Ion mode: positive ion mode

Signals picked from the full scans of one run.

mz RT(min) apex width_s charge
574.546 15.49 4.3e1 5 -
633.609 15.49 2.5e1 7 -
572.517 15.49 2.2e1 7 -
171.152 15.49 1.3e1 6 -
246.884 15.49 1.2e1 6 -
624.655 15.50 4.2e1 10 -
628.574 15.50 2.8e1 7 -
581.591 15.50 2.8e1 12 -
494.469 15.50 2.3e1 6 -
480.459 15.50 1.7e1 5 -
117.966 15.50 1.5e1 6 -
712.648 15.50 1.0e1 5 -
145.957 15.51 4.5e1 9 -
540.557 15.51 4.4e1 9 -
617.594 15.51 1.8e1 5 -
664.671 15.52 2.8e1 4 -
659.622 15.52 1.6e1 6 -
548.525 15.53 4.8e1 20 -
568.593 15.53 4.5e1 7 -
632.620 15.53 4.4e1 13 -
650.659 15.53 3.5e1 6 -
591.558 15.53 2.3e1 4 -
666.700 15.53 2.2e1 2 -
506.482 15.53 2.1e1 8 -
114.019 15.53 1.9e1 10 -
601.561 15.53 1.6e1 7 -
125.976 15.53 1.3e1 5 -
720.691 15.53 9.4e0 4 -
636.644 15.53 4.9e1 9 -
223.994 15.53 4.5e1 17 -
622.628 15.53 4.2e1 5 -
537.520 15.53 2.9e1 7 -
547.514 15.53 1.7e1 3 -
630.586 15.54 4.4e1 5 -
508.497 15.54 3.4e1 4 -
467.292 15.54 2.4e1 4 -
567.586 15.54 2.4e1 4 -
626.642 15.54 2.3e1 4 -
608.623 15.55 4.4e1 10 -
577.546 15.55 3.5e1 8 -
586.543 15.55 2.5e1 10 -
598.636 15.55 2.4e1 5 -
556.580 15.55 2.0e1 4 -
101.968 15.55 1.6e1 7 -
568.580 15.56 4.3e1 8 -
624.640 15.56 4.1e1 3 -
644.608 15.56 2.3e1 4 -
555.573 15.56 2.1e1 9 -
665.686 15.56 1.5e1 7 -
643.611 15.56 1.3e1 4 -
464.432 15.56 8.1e0 5 -
602.568 15.57 4.1e1 16 -
646.636 15.57 3.9e1 17 -
546.510 15.57 2.8e1 5 -
496.489 15.57 2.7e1 3 -
136.023 15.57 2.1e1 7 -
736.688 15.57 1.1e1 4 -
589.555 15.58 2.7e1 6 -
506.474 15.58 2.5e1 14 -
686.664 15.58 2.4e1 9 -
100.960 15.58 1.9e1 3 -
730.716 15.58 1.3e1 4 -
113.516 15.58 6.2e0 3 -
664.682 15.58 3.7e1 7 -
658.618 15.58 3.2e1 4 -
638.657 15.59 3.0e1 3 -
660.646 15.59 3.0e1 7 -
551.553 15.59 2.8e1 5 -
138.983 15.59 2.1e1 11 -
573.516 15.59 1.9e1 4 -
542.556 15.59 1.4e1 5 -
927.248 15.59 1.1e1 4 -
705.733 15.59 9.1e0 4 -
636.639 15.60 4.4e1 3 -
560.527 15.60 3.9e1 7 -
618.607 15.60 3.8e1 6 -
610.637 15.60 3.7e1 5 -
407.339 15.60 3.3e1 3 -
567.574 15.60 3.2e1 3 -
674.661 15.60 2.6e1 5 -
569.587 15.60 2.4e1 3 -
657.617 15.60 1.4e1 5 -
102.094 15.60 1.1e1 6 -
590.577 15.61 4.7e1 11 -
614.569 15.61 4.1e1 10 -
510.508 15.61 3.9e1 5 -
652.674 15.61 2.7e1 4 -
649.655 15.61 2.6e1 4 -
103.958 15.61 2.0e1 11 -
513.511 15.61 1.4e1 5 -
156.993 15.61 1.4e1 5 -
468.461 15.61 1.4e1 5 -
707.482 15.61 1.2e1 6 -
534.508 15.62 4.7e1 4 -
541.567 15.62 1.6e1 3 -
544.476 15.62 1.0e1 4 -
660.636 15.63 3.6e1 4 -
700.676 15.63 1.8e1 6 -
684.661 15.63 1.7e1 8 -
715.192 15.63 1.2e1 3 -
683.619 15.63 9.1e0 5 -
716.212 15.63 9.1e0 5 -
632.631 15.64 4.8e1 9 -
636.653 15.64 4.2e1 9 -
651.670 15.64 2.9e1 5 -
698.632 15.64 1.6e1 4 -
492.459 15.64 1.6e1 3 -
627.572 15.64 1.2e1 6 -
113.966 15.64 1.1e1 6 -
593.593 15.64 3.4e1 4 -
676.671 15.64 3.4e1 13 -
508.486 15.64 3.1e1 6 -
672.649 15.64 3.0e1 4 -
647.634 15.64 2.4e1 7 -
561.526 15.64 2.0e1 7 -
579.570 15.65 3.5e1 5 -
142.994 15.65 2.4e1 10 -
525.525 15.65 2.1e1 3 -
110.020 15.65 1.6e1 7 -
413.277 15.65 1.5e1 4 -
526.534 15.66 4.3e1 10 -
145.962 15.66 3.9e1 3 -
498.508 15.66 2.5e1 4 -
482.473 15.67 2.6e1 5 -
528.550 15.67 1.9e1 5 -
615.562 15.67 1.6e1 4 -
468.453 15.67 1.3e1 4 -
689.682 15.67 1.3e1 3 -
313.908 15.67 1.2e1 4 -
470.468 15.67 1.2e1 6 -
112.520 15.68 4.9e1 19 -
650.662 15.68 4.4e1 9 -
582.598 15.68 3.8e1 8 -
623.631 15.68 3.0e1 6 -
688.689 15.68 2.6e1 5 -
714.690 15.68 1.8e1 6 -
228.206 15.68 9.1e0 3 -
540.550 15.69 4.6e1 8 -
524.523 15.69 4.0e1 5 -
146.985 15.69 3.5e1 16 -
567.575 15.69 3.1e1 7 -
136.026 15.69 2.9e1 23 -
527.542 15.69 2.5e1 5 -
241.890 15.69 1.1e1 4 -
605.586 15.69 3.5e1 11 -
186.982 15.69 3.2e1 6 -
244.889 15.69 2.0e1 7 -
587.547 15.69 1.5e1 5 -
391.284 15.69 1.2e1 6 -
534.505 15.70 4.3e1 8 -
593.582 15.70 4.1e1 8 -
539.540 15.70 3.2e1 16 -
223.991 15.70 3.2e1 5 -
642.600 15.70 2.9e1 9 -
525.521 15.70 2.3e1 6 -
518.479 15.70 1.9e1 3 -
734.731 15.70 1.4e1 6 -
273.177 15.70 1.3e1 4 -
140.994 15.71 4.9e1 4 -
648.651 15.71 4.8e1 5 -
553.555 15.71 3.7e1 5 -
542.568 15.71 2.6e1 4 -
609.606 15.72 3.1e1 6 -
629.578 15.72 2.9e1 5 -
635.641 15.72 2.7e1 4 -
640.582 15.72 2.4e1 3 -
165.997 15.72 1.9e1 5 -
700.689 15.72 1.7e1 5 -
509.493 15.72 1.6e1 4 -
302.908 15.72 1.3e1 4 -
505.477 15.72 8.1e0 4 -
548.519 15.73 4.5e1 7 -
574.536 15.73 3.9e1 7 -
145.957 15.73 3.5e1 14 -
676.684 15.73 3.4e1 6 -
692.715 15.73 3.2e1 6 -
537.523 15.73 2.4e1 5 -
715.207 15.73 2.1e1 5 -
103.958 15.73 1.9e1 7 -
470.478 15.73 1.4e1 4 -
117.965 15.73 1.2e1 2 -
171.156 15.73 9.1e0 6 -
646.633 15.74 3.9e1 5 -
591.582 15.74 3.3e1 4 -
112.089 15.74 1.9e1 11 -
614.562 15.75 3.4e1 8 -
704.706 15.75 2.7e1 10 -
572.516 15.75 2.3e1 7 -
182.196 15.75 1.9e1 12 -
545.499 15.75 1.4e1 4 -
223.996 15.75 3.6e1 3 -
339.357 15.75 2.8e1 4 -
617.593 15.75 2.7e1 11 -
506.484 15.75 2.2e1 5 -
480.453 15.75 2.2e1 3 -
927.254 15.75 1.9e1 8 -
653.681 15.75 1.6e1 4 -
486.507 15.75 1.2e1 15 -
511.503 15.76 2.2e1 8 -
718.710 15.76 1.8e1 4 -
